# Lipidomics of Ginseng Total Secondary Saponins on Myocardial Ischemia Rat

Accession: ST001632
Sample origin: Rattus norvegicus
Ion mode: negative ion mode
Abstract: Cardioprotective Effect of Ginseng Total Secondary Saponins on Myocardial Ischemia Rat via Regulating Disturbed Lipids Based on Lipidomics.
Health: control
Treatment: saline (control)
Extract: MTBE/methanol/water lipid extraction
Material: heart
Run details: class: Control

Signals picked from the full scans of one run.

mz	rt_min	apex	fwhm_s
1188.707	13.29	5.3e3	15
858.645	13.29	4.4e3	11
928.669	13.29	4.2e3	7
831.417	13.29	4.1e3	5
1185.834	13.29	2.7e3	7
857.875	13.29	2.4e3	9
415.834	13.31	1.3e4	6
870.668	13.31	8.2e3	7
449.823	13.31	8.0e3	7
708.546	13.31	5.9e3	6
831.433	13.31	3.9e3	5
831.452	13.31	3.3e3	6
858.787	13.31	2.3e3	5
857.935	13.31	2.1e3	6
870.622	13.32	1.2e4	9
428.842	13.32	9.1e3	7
874.665	13.32	8.2e3	12
462.831	13.32	3.6e3	4
857.457	13.32	2.5e3	4
706.559	13.34	1.4e4	4
1009.624	13.34	4.4e3	6
691.549	13.34	4.1e3	8
828.657	13.36	1.1e4	6
861.670	13.36	8.9e3	5
870.550	13.36	3.1e3	12
915.638	13.36	2.9e3	7
854.671	13.37	6.2e3	6
680.574	13.39	1.5e4	5
732.575	13.39	1.4e4	5
1072.713	13.39	1.3e4	5
707.594	13.39	1.3e4	6
1036.752	13.39	7.8e3	4
958.720	13.39	7.6e3	5
769.622	13.39	7.6e3	6
743.606	13.39	7.1e3	5
758.591	13.39	6.2e3	5
924.670	13.39	3.3e3	4
678.500	13.39	3.2e3	4
820.643	13.41	3.9e3	6
866.589	13.41	3.5e3	6
804.631	13.41	2.9e3	7
1024.738	13.42	7.4e3	7
833.678	13.42	6.9e3	5
859.696	13.42	6.1e3	7
805.579	13.42	5.3e3	27
885.548	13.42	3.9e3	9
723.562	13.42	1.5e3	7
877.701	13.44	9.7e3	7
735.558	13.44	8.1e3	11
1051.756	13.44	2.5e3	8
878.591	13.44	2.3e3	16
862.665	13.46	1.5e4	5
900.668	13.46	1.0e4	6
1031.731	13.46	6.7e3	4
875.596	13.46	3.4e3	6
852.575	13.46	3.0e3	22
865.486	13.46	2.9e3	9
846.814	13.46	2.5e3	6
790.581	13.46	2.3e3	12
845.897	13.46	2.3e3	5
845.332	13.46	2.0e3	4
845.380	13.46	1.6e3	5
858.621	13.48	1.3e4	8
997.623	13.48	1.3e4	5
785.654	13.48	1.2e4	6
939.677	13.48	1.2e4	6
422.842	13.48	1.2e4	5
903.633	13.48	9.9e3	6
749.587	13.48	9.9e3	6
1049.638	13.48	7.6e3	7
456.831	13.48	6.8e3	6
884.685	13.48	6.3e3	7
846.716	13.48	4.8e3	6
846.733	13.48	4.1e3	6
930.657	13.48	4.1e3	5
1065.611	13.48	3.3e3	7
846.851	13.48	2.8e3	4
846.783	13.48	2.4e3	9
874.632	13.49	1.4e4	6
836.617	13.49	9.8e3	7
642.559	13.49	4.9e3	5
950.673	13.49	4.8e3	37
971.621	13.49	4.3e3	5
600.390	13.49	3.5e3	13
667.551	13.49	3.2e3	7
606.583	13.51	1.2e4	6
875.685	13.51	9.9e3	8
684.614	13.51	7.6e3	6
636.593	13.51	4.6e3	6
696.614	13.51	2.4e3	6
682.598	13.53	1.1e4	6
842.672	13.53	6.1e3	7
779.598	13.53	5.8e3	5
686.589	13.53	4.0e3	5
684.545	13.53	3.9e3	6
679.588	13.53	2.6e3	5
938.685	13.55	1.3e4	5
710.561	13.55	1.3e4	6
862.652	13.55	1.1e4	6
704.599	13.55	9.3e3	6
